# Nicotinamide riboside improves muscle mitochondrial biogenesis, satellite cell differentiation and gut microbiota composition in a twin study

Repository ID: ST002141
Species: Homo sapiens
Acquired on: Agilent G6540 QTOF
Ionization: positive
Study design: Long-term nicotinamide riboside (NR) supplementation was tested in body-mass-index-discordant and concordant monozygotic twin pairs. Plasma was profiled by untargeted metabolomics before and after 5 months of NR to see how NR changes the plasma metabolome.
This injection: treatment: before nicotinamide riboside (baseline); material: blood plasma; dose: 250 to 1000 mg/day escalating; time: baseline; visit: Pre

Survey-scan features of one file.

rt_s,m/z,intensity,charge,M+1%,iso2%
5,227.211,6.3e2,-,-,-
5,230.174,5.1e2,-,-,-
6,454.375,5.3e2,-,-,-
7,156.114,6.9e2,-,-,-
7,150.075,5.0e2,-,-,-
7,645.499,4.1e2,-,-,-
7,369.347,4.1e2,-,-,-
10,498.402,4.3e2,-,-,-
10,110.059,4.1e2,-,-,-
10,484.378,5.3e2,-,-,-
10,245.194,4.7e2,-,-,-
10,300.221,4.6e2,-,-,-
10,230.178,4.5e2,-,-,-
10,421.359,4.2e2,-,-,-
10,356.075,3.9e2,-,-,-
11,178.121,5.8e2,-,-,-
12,172.133,6.7e2,-,-,-
12,277.199,6.5e2,-,-,-
12,410.350,5.4e2,-,-,-
12,202.180,4.7e2,-,-,-
12,616.481,4.1e2,-,-,-
13,256.175,5.9e2,-,-,-
13,79.989,5.1e2,-,-,-
13,350.291,4.6e2,-,-,-
13,440.355,3.8e2,-,-,-
13,72.044,8.5e2,-,-,-
13,234.096,6.0e2,-,-,-
13,142.095,4.9e2,-,-,-
13,703.541,4.1e2,-,-,-
13,290.106,4.0e2,-,-,-
13,288.253,4.0e2,-,-,-
13,182.135,4.0e2,-,-,-
13,306.277,3.9e2,-,-,-
13,152.101,3.8e2,-,-,-
14,216.196,6.4e2,-,-,-
14,170.127,6.2e2,-,-,-
14,124.039,6.1e2,-,-,-
14,234.223,6.0e2,-,-,-
14,185.162,3.9e2,-,-,-
15,142.097,4.8e2,-,-,-
